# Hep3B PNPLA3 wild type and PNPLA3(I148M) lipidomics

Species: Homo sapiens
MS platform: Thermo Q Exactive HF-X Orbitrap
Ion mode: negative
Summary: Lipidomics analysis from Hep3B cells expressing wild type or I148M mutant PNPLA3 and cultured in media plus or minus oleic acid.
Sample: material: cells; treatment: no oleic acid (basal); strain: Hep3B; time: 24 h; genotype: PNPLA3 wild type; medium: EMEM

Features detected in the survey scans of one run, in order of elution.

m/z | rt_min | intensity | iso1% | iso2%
314.1123 | 14.84 | 3.9e4 | - | -
650.5172 | 14.84 | 3.6e4 | - | -
1219.8044 | 14.85 | 8.7e4 | 66 | -
1002.7100 | 14.85 | 5.1e4 | - | -
1173.7994 | 14.85 | 4.4e4 | 90 | -
224.8800 | 14.85 | 3.9e4 | - | -
868.6041 | 14.87 | 6.9e4 | 43 | -
1411.8684 | 14.87 | 5.6e4 | 71 | -
595.3255 | 14.87 | 4.7e4 | - | -
750.5876 | 14.87 | 4.3e4 | - | -
685.5060 | 14.87 | 3.8e4 | - | -
218.8777 | 14.87 | 3.7e4 | - | -
1246.7655 | 14.88 | 3.4e5 | 68 | 35
676.5891 | 14.88 | 3.1e5 | 39 | 14
1132.7716 | 14.88 | 1.2e5 | 68 | 29
1314.7519 | 14.88 | 8.7e4 | 70 | 37
1214.7996 | 14.88 | 5.5e4 | 52 | -
214.4496 | 14.88 | 4.7e4 | - | -
221.8785 | 14.88 | 3.8e4 | - | -
1038.6769 | 14.90 | 7.7e4 | 84 | 27
234.9293 | 14.90 | 4.4e4 | - | -
275.0764 | 14.90 | 3.8e4 | - | -
821.6137 | 14.91 | 1.1e5 | - | -
875.6862 | 14.91 | 1.0e5 | 59 | 28
629.4437 | 14.91 | 5.2e4 | - | -
866.5906 | 14.93 | 2.0e5 | 68 | -
840.6579 | 14.96 | 3.6e5 | 56 | 17
820.6099 | 14.96 | 2.1e5 | - | -
774.5875 | 14.96 | 1.3e5 | 51 | -
893.6115 | 14.96 | 1.0e5 | - | -
782.5711 | 14.96 | 9.3e4 | 62 | -
706.5998 | 14.96 | 8.0e4 | 40 | -
719.5868 | 14.96 | 6.0e4 | - | -
838.5587 | 14.97 | 3.5e5 | 49 | -
872.6835 | 14.97 | 1.9e5 | 65 | -
222.8779 | 14.97 | 9.0e4 | - | -
742.6324 | 14.97 | 6.9e4 | - | -
974.5335 | 14.97 | 6.4e4 | 50 | -
784.6423 | 14.97 | 5.1e4 | - | -
940.6720 | 14.97 | 4.0e4 | - | -
968.5195 | 14.97 | 3.9e4 | - | -
906.5464 | 14.99 | 1.0e5 | 61 | -
900.5311 | 14.99 | 4.8e4 | - | -
806.6455 | 14.99 | 4.5e4 | - | -
1161.7356 | 15.00 | 1.1e5 | - | -
1482.9052 | 15.00 | 6.5e4 | 91 | -
1006.7065 | 15.00 | 6.1e4 | 70 | -
1449.8442 | 15.02 | 7.9e4 | 84 | 49
979.6353 | 15.02 | 7.1e4 | - | -
912.6516 | 15.04 | 1.3e5 | - | -
870.5638 | 15.04 | 9.3e4 | 60 | -
751.5157 | 15.04 | 6.4e4 | 51 | -
725.5014 | 15.04 | 4.9e4 | - | -
938.5515 | 15.04 | 4.0e4 | 44 | -
1162.7381 | 15.05 | 7.5e4 | 48 | -
1194.7740 | 15.06 | 3.1e5 | 76 | 38
794.6131 | 15.06 | 1.5e5 | 46 | -
650.5732 | 15.06 | 1.0e5 | 42 | -
297.2436 | 15.06 | 5.3e4 | - | -
214.4457 | 15.06 | 4.7e4 | - | -
784.5870 | 15.08 | 2.9e5 | 53 | -
726.6262 | 15.08 | 1.9e5 | 48 | -
657.5129 | 15.08 | 1.1e5 | 42 | -
203.0598 | 15.08 | 8.8e4 | - | -
1347.8136 | 15.08 | 7.4e4 | 77 | -
288.9366 | 15.08 | 6.4e4 | - | -
874.6781 | 15.08 | 5.8e4 | - | -
588.8979 | 15.08 | 4.6e4 | - | -
1262.7605 | 15.08 | 4.5e4 | 78 | -
255.2329 | 15.08 | 3.7e4 | - | -
1047.6232 | 15.08 | 3.6e4 | - | -
440.8888 | 15.08 | 3.6e4 | - | -
911.6492 | 15.09 | 2.3e5 | - | -
613.5051 | 15.09 | 1.8e5 | 43 | -
425.4003 | 15.09 | 1.4e5 | 26 | -
446.9059 | 15.09 | 9.8e4 | - | -
783.6374 | 15.09 | 9.1e4 | - | -
496.4820 | 15.09 | 8.2e4 | - | -
368.9617 | 15.09 | 7.8e4 | - | -
514.8930 | 15.09 | 7.1e4 | - | -
680.6206 | 15.09 | 5.5e4 | - | -
243.1601 | 15.09 | 4.8e4 | - | -
485.4202 | 15.09 | 4.6e4 | - | -
212.8815 | 15.09 | 4.5e4 | - | -
267.0100 | 15.09 | 4.1e4 | - | -
913.6553 | 15.09 | 4.0e4 | - | -
1193.7894 | 15.09 | 4.0e4 | - | -
980.6391 | 15.09 | 3.9e4 | - | -
400.9093 | 15.09 | 3.6e4 | - | -
481.4628 | 15.11 | 3.5e5 | 36 | 6
1220.7498 | 15.11 | 3.3e5 | 68 | 29
665.5368 | 15.11 | 2.7e5 | 54 | -
453.4315 | 15.11 | 2.5e5 | - | -
232.9864 | 15.11 | 2.0e5 | - | -
481.3324 | 15.11 | 1.8e5 | 34 | -
683.5283 | 15.11 | 1.5e5 | 45 | -
452.9229 | 15.11 | 1.1e5 | - | -
236.1053 | 15.11 | 1.0e5 | - | -
221.1545 | 15.11 | 9.9e4 | - | -
537.5255 | 15.11 | 9.8e4 | 45 | -
520.9102 | 15.11 | 9.8e4 | - | -
1288.7365 | 15.11 | 8.0e4 | 80 | -
555.4989 | 15.11 | 7.7e4 | 52 | -
277.1446 | 15.11 | 7.4e4 | - | -
362.9413 | 15.11 | 7.2e4 | - | -
1385.8535 | 15.11 | 5.8e4 | 75 | -
271.2281 | 15.11 | 5.4e4 | - | -
565.5569 | 15.11 | 5.4e4 | 41 | -
656.5133 | 15.11 | 5.2e4 | - | -
682.5304 | 15.11 | 5.0e4 | - | -
629.4927 | 15.11 | 4.9e4 | 56 | -
524.5134 | 15.11 | 4.8e4 | - | -
582.8807 | 15.11 | 4.6e4 | - | -
315.2541 | 15.11 | 4.5e4 | - | -
283.2645 | 15.11 | 4.5e4 | - | -
655.5084 | 15.11 | 4.3e4 | - | -
513.4517 | 15.11 | 4.2e4 | - | -
204.9702 | 15.11 | 4.1e4 | - | -
250.1094 | 15.11 | 4.0e4 | - | -
757.6474 | 15.11 | 3.8e4 | 51 | -
493.4625 | 15.11 | 3.8e4 | - | -
685.5894 | 15.11 | 3.8e4 | - | -
467.4470 | 15.13 | 3.3e5 | 34 | -
527.4670 | 15.13 | 1.6e5 | 34 | -
1106.7564 | 15.13 | 1.4e5 | 70 | 29
378.9185 | 15.13 | 1.4e5 | - | -
499.4357 | 15.13 | 1.2e5 | 37 | -
395.3895 | 15.13 | 1.2e5 | - | -
551.5413 | 15.13 | 6.5e4 | 38 | -
852.5749 | 15.13 | 5.9e4 | 55 | -
1142.7344 | 15.13 | 5.6e4 | 78 | -
748.6192 | 15.13 | 5.2e4 | - | -
210.8838 | 15.13 | 4.8e4 | - | -
299.2593 | 15.13 | 4.8e4 | - | -
732.5559 | 15.13 | 4.8e4 | - | -
582.5301 | 15.13 | 4.6e4 | - | -
269.2124 | 15.13 | 4.5e4 | - | -
744.5969 | 15.13 | 4.5e4 | - | -
409.3111 | 15.13 | 4.3e4 | - | -
372.9017 | 15.13 | 3.7e4 | - | -
247.8194 | 15.13 | 3.6e4 | - | -
846.6700 | 15.14 | 1.0e5 | 49 | -
709.5442 | 15.14 | 7.2e4 | - | -
214.4486 | 15.14 | 4.8e4 | - | -
329.0327 | 15.16 | 2.3e5 | - | -
248.8897 | 15.17 | 4.6e4 | - | -
906.6351 | 15.19 | 2.0e5 | 57 | -
745.5625 | 15.19 | 4.2e4 | - | -
814.6429 | 15.20 | 1.4e5 | 53 | 19
702.5456 | 15.20 | 9.0e4 | 41 | -
754.5767 | 15.20 | 7.6e4 | 47 | -
1395.8731 | 15.20 | 4.7e4 | 82 | -
689.5362 | 15.20 | 4.4e4 | - | -
1016.7261 | 15.22 | 2.0e5 | 61 | 21
864.5747 | 15.22 | 1.1e5 | 47 | -
733.5446 | 15.22 | 3.6e4 | - | -
934.6561 | 15.23 | 6.4e4 | - | -
894.6227 | 15.23 | 5.8e4 | 47 | -
801.5322 | 15.23 | 3.9e4 | - | -
1068.6878 | 15.25 | 3.1e5 | 62 | 28
835.6077 | 15.25 | 1.8e5 | 24 | -
596.5627 | 15.25 | 1.5e5 | 38 | -
664.5505 | 15.26 | 1.2e5 | 42 | -
1208.7886 | 15.26 | 1.0e5 | 63 | 23
938.6559 | 15.28 | 3.3e5 | 53 | 16
768.5976 | 15.28 | 1.3e5 | 35 | -
1187.7512 | 15.28 | 1.3e5 | 54 | 25
700.6098 | 15.28 | 8.1e4 | 42 | -
839.6189 | 15.28 | 3.6e4 | - | -
1032.7212 | 15.29 | 2.5e5 | 60 | 23
869.6777 | 15.29 | 2.1e5 | - | -
678.5491 | 15.29 | 6.7e4 | - | -
887.6574 | 15.29 | 6.5e4 | 45 | -
862.6394 | 15.29 | 5.3e4 | 44 | -
1006.6431 | 15.29 | 4.4e4 | 72 | -
935.6589 | 15.29 | 3.7e4 | - | -
820.5893 | 15.32 | 1.2e5 | 50 | -
904.6079 | 15.34 | 5.5e4 | 40 | -
275.0765 | 15.34 | 5.3e4 | - | -
348.9542 | 15.36 | 4.5e4 | - | -
757.6221 | 15.36 | 4.4e4 | - | -
1466.9099 | 15.36 | 3.6e4 | 66 | -
430.0691 | 15.37 | 4.9e4 | - | -
720.5901 | 15.37 | 4.1e4 | - | -
953.6216 | 15.37 | 3.8e4 | - | -
762.6013 | 15.39 | 2.4e5 | - | -
872.6388 | 15.39 | 2.0e5 | 48 | -
844.6006 | 15.39 | 6.1e4 | - | -
786.5962 | 15.39 | 4.4e4 | - | -
743.6345 | 15.39 | 3.9e4 | - | -
846.5641 | 15.40 | 1.4e5 | 47 | -
821.6123 | 15.40 | 7.1e4 | - | -
914.6104 | 15.40 | 4.7e4 | 58 | -
914.5513 | 15.40 | 4.2e4 | 66 | -
990.7106 | 15.42 | 2.7e5 | 60 | 19
1246.7661 | 15.42 | 8.8e4 | 92 | 36
944.7053 | 15.42 | 3.9e4 | - | -
271.0161 | 15.43 | 2.4e5 | - | -
618.5832 | 15.43 | 1.1e5 | 44 | -
908.6415 | 15.43 | 7.6e4 | 58 | -
854.6717 | 15.43 | 5.5e4 | - | -
1323.8517 | 15.43 | 4.7e4 | 67 | -
1132.7747 | 15.43 | 3.7e4 | - | -
808.5874 | 15.45 | 3.0e5 | 43 | -
654.5604 | 15.45 | 2.0e5 | - | -
681.5796 | 15.45 | 2.0e5 | 40 | -
840.6580 | 15.45 | 2.0e5 | 54 | 15
868.6056 | 15.45 | 1.5e5 | 51 | 17
910.6550 | 15.45 | 1.2e5 | - | -
1437.8450 | 15.45 | 9.0e4 | 80 | 32
656.5615 | 15.45 | 7.2e4 | 42 | -
1331.8182 | 15.45 | 4.5e4 | 89 | -
206.9420 | 15.47 | 3.6e4 | - | -
678.6044 | 15.48 | 1.6e5 | 43 | -
919.6276 | 15.48 | 5.1e4 | - | -
958.6268 | 15.48 | 3.7e4 | 66 | -
622.5783 | 15.50 | 3.0e5 | 46 | 12
690.5661 | 15.50 | 2.5e5 | 45 | 12
228.9055 | 15.50 | 1.9e5 | - | -
1182.7738 | 15.50 | 1.7e5 | 71 | 36
816.6128 | 15.50 | 1.1e5 | - | -
848.6270 | 15.50 | 1.1e5 | 30 | -
730.5765 | 15.50 | 9.0e4 | 44 | -
314.1123 | 15.50 | 5.9e4 | - | -
798.6482 | 15.50 | 4.1e4 | 52 | -
658.4776 | 15.50 | 3.6e4 | - | -
1401.8839 | 15.51 | 6.4e4 | 79 | -
752.5504 | 15.51 | 3.9e4 | - | -
628.5444 | 15.53 | 1.9e5 | 37 | 30
655.5638 | 15.53 | 1.9e5 | - | -
592.5674 | 15.53 | 9.2e4 | - | -
763.6047 | 15.54 | 1.1e5 | - | -
823.6074 | 15.54 | 8.4e4 | 32 | -
1425.8859 | 15.54 | 6.1e4 | 74 | -
212.9105 | 15.57 | 1.2e5 | - | -
300.9754 | 15.57 | 4.6e4 | - | -
300.0965 | 15.59 | 1.4e5 | - | -
297.1530 | 15.59 | 8.7e4 | - | -
940.6062 | 15.59 | 5.8e4 | - | -
1052.6934 | 15.60 | 3.5e5 | 73 | 27
1016.7259 | 15.60 | 2.1e5 | 70 | 25
1192.7944 | 15.60 | 8.2e4 | 87 | -
827.6000 | 15.60 | 4.4e4 | - | -
769.6238 | 15.62 | 2.2e5 | 60 | -
776.6416 | 15.62 | 1.2e5 | - | -
783.6126 | 15.62 | 1.1e5 | - | -
866.6296 | 15.62 | 8.7e4 | - | -
703.5902 | 15.62 | 7.7e4 | - | -
913.6550 | 15.62 | 4.2e4 | - | -
945.6448 | 15.62 | 4.1e4 | - | -
890.6956 | 15.63 | 1.0e5 | 54 | -
814.5617 | 15.63 | 3.7e4 | - | -
871.6628 | 15.65 | 1.6e5 | - | -
810.6012 | 15.65 | 1.6e5 | 25 | -
696.6154 | 15.65 | 1.5e5 | - | -
1163.7517 | 15.65 | 6.6e4 | 81 | -
359.0710 | 15.65 | 5.9e4 | - | -
690.2686 | 15.65 | 5.0e4 | - | -
242.9945 | 15.65 | 4.4e4 | - | -
808.6673 | 15.66 | 3.7e5 | 51 | 20
764.6035 | 15.66 | 2.3e5 | 49 | -
652.5893 | 15.66 | 1.6e5 | - | -
720.5774 | 15.66 | 1.3e5 | 61 | -
893.6488 | 15.66 | 1.1e5 | - | -
990.6474 | 15.66 | 1.0e5 | - | -
754.5772 | 15.66 | 7.6e4 | - | -
530.3098 | 15.66 | 4.5e4 | - | -
1044.8599 | 15.66 | 4.4e4 | - | -
984.6275 | 15.66 | 3.8e4 | - | -
873.6699 | 15.66 | 3.6e4 | - | -
592.5678 | 15.68 | 1.3e5 | - | -
302.8311 | 15.68 | 4.6e4 | - | -
649.5137 | 15.69 | 1.0e5 | - | -
1124.6127 | 15.69 | 6.7e4 | - | -
1020.7222 | 15.69 | 5.9e4 | 80 | -
842.6323 | 15.69 | 5.2e4 | - | -
681.6127 | 15.69 | 4.7e4 | - | -
777.6357 | 15.71 | 2.6e5 | 58 | -
693.6521 | 15.71 | 2.3e5 | 55 | -
761.6393 | 15.71 | 2.0e5 | 53 | -
769.5715 | 15.71 | 1.8e5 | - | -
847.6490 | 15.71 | 1.6e5 | 58 | 54
796.5872 | 15.71 | 1.6e5 | - | -
1129.6252 | 15.71 | 1.3e5 | 70 | -
1009.6244 | 15.71 | 9.1e4 | 91 | -
697.6184 | 15.71 | 7.8e4 | - | -
875.6709 | 15.71 | 6.7e4 | - | -
893.6969 | 15.71 | 5.5e4 | - | -
513.4516 | 15.71 | 4.9e4 | - | -
214.4245 | 15.71 | 4.9e4 | - | -
297.1621 | 15.71 | 4.6e4 | - | -
1008.9009 | 15.71 | 4.2e4 | - | -
749.6021 | 15.71 | 4.0e4 | - | -
579.5726 | 15.71 | 3.9e4 | - | -
1095.8539 | 15.72 | 3.2e5 | 70 | 26
987.6339 | 15.72 | 2.9e5 | 65 | 26
709.6470 | 15.72 | 2.2e5 | - | -
1055.6204 | 15.72 | 1.6e5 | 82 | 32
731.6217 | 15.72 | 1.4e5 | - | -
971.6568 | 15.72 | 1.3e5 | 69 | -
811.5818 | 15.72 | 1.2e5 | 60 | -
214.4481 | 15.72 | 1.1e5 | - | -
858.1390 | 15.72 | 9.8e4 | 53 | -
915.6319 | 15.72 | 7.1e4 | - | -
236.1051 | 15.72 | 6.7e4 | - | -
983.6207 | 15.72 | 5.1e4 | - | -
1077.6105 | 15.72 | 5.0e4 | - | -
333.0954 | 15.72 | 5.0e4 | - | -
977.6768 | 15.72 | 4.9e4 | - | -
926.7209 | 15.72 | 4.6e4 | - | -
214.6752 | 15.72 | 4.3e4 | - | -
214.6700 | 15.72 | 4.3e4 | - | -
1191.5954 | 15.74 | 8.1e4 | 62 | -
702.5876 | 15.74 | 8.0e4 | - | -
1075.8850 | 15.74 | 6.2e4 | 66 | -
214.4188 | 15.74 | 6.1e4 | - | -
1807.3288 | 15.74 | 6.0e4 | - | -
795.5891 | 15.74 | 5.5e4 | - | -
841.6269 | 15.74 | 5.3e4 | - | -
500.4387 | 15.74 | 4.8e4 | - | -
858.2016 | 15.74 | 3.8e4 | - | -
1061.6381 | 15.75 | 2.3e5 | 71 | 31
1670.3535 | 15.75 | 1.9e5 | 131 | 71
792.6137 | 15.75 | 1.9e5 | - | -
677.5451 | 15.75 | 1.7e5 | - | -
960.6715 | 15.75 | 1.1e5 | 67 | -
943.7126 | 15.75 | 8.6e4 | - | -
1197.6119 | 15.75 | 8.6e4 | 53 | -
1051.8267 | 15.75 | 8.3e4 | 66 | -
556.5008 | 15.75 | 5.8e4 | - | -
801.6140 | 15.75 | 5.6e4 | - | -
1040.6457 | 15.75 | 5.5e4 | 82 | -
840.5740 | 15.77 | 2.5e5 | 48 | -
941.6376 | 15.77 | 1.7e5 | 57 | -
857.5782 | 15.77 | 1.7e5 | - | -
874.6685 | 15.77 | 1.6e5 | - | -
1123.6087 | 15.77 | 1.2e5 | - | -
909.6896 | 15.77 | 1.1e5 | 43 | -
743.5964 | 15.77 | 9.8e4 | 50 | -
865.0433 | 15.77 | 9.6e4 | - | -
850.4033 | 15.77 | 9.6e4 | - | -
727.6485 | 15.77 | 9.2e4 | - | -
908.5624 | 15.77 | 8.0e4 | - | -
983.8403 | 15.77 | 7.6e4 | 87 | -
1738.3398 | 15.77 | 6.6e4 | 123 | -
851.3957 | 15.77 | 6.4e4 | - | -
824.6618 | 15.77 | 5.5e4 | - | -
1039.6442 | 15.77 | 5.0e4 | - | -
866.0617 | 15.77 | 4.6e4 | - | -
311.2227 | 15.77 | 4.4e4 | - | -
229.1443 | 15.77 | 4.3e4 | - | -
440.4192 | 15.77 | 4.1e4 | - | -
267.0099 | 15.77 | 3.9e4 | - | -
462.3227 | 15.77 | 3.8e4 | - | -
747.6157 | 15.78 | 2.5e5 | - | -
870.6682 | 15.78 | 2.4e5 | - | -
928.6729 | 15.78 | 9.5e4 | - | -
829.5913 | 15.78 | 7.6e4 | - | -
1806.3210 | 15.78 | 5.8e4 | - | -
1007.8979 | 15.80 | 6.8e4 | - | -
723.6263 | 15.80 | 4.4e4 | - | -
481.3323 | 15.81 | 1.5e5 | 38 | -
1467.8546 | 15.81 | 9.3e4 | 71 | -
867.5924 | 15.81 | 7.4e4 | - | -
474.2861 | 15.81 | 4.8e4 | - | -
746.5715 | 15.83 | 3.1e5 | 58 | 13
618.5829 | 15.83 | 3.0e5 | 46 | -
691.5679 | 15.83 | 1.7e5 | 44 | -
1353.8619 | 15.83 | 1.5e5 | 67 | -
738.5871 | 15.83 | 1.3e5 | 47 | -
1234.7664 | 15.83 | 1.0e5 | 73 | -
367.2646 | 15.83 | 8.4e4 | - | -
914.5907 | 15.83 | 7.9e4 | - | -
757.6476 | 15.83 | 5.2e4 | - | -
973.6579 | 15.83 | 5.0e4 | - | -
1129.7462 | 15.83 | 4.6e4 | - | -
716.6196 | 15.83 | 4.5e4 | - | -
248.9676 | 15.83 | 4.0e4 | - | -
215.1286 | 15.83 | 3.9e4 | - | -
654.5601 | 15.84 | 3.6e5 | 33 | 26
681.5792 | 15.84 | 2.7e5 | 40 | -
214.4452 | 15.84 | 1.2e5 | - | -
710.6509 | 15.84 | 1.1e5 | - | -
670.6000 | 15.84 | 9.8e4 | - | -
1409.8884 | 15.84 | 9.8e4 | 82 | -
779.5662 | 15.84 | 6.0e4 | - | -
239.0922 | 15.84 | 5.7e4 | - | -
485.4198 | 15.84 | 5.6e4 | - | -
582.5303 | 15.84 | 5.5e4 | - | -
814.5622 | 15.84 | 4.5e4 | - | -
782.6527 | 15.86 | 3.0e5 | 44 | -
473.2825 | 15.86 | 9.6e4 | - | -
859.7320 | 15.86 | 4.2e4 | - | -
210.8837 | 15.86 | 3.7e4 | - | -
870.6226 | 15.87 | 2.5e5 | 55 | -
818.6287 | 15.87 | 2.3e5 | 43 | 23
1198.8053 | 15.87 | 1.1e5 | 67 | -
1189.7665 | 15.87 | 8.7e4 | 70 | -
647.4663 | 15.87 | 7.9e4 | - | -
964.6324 | 15.87 | 6.0e4 | - | -
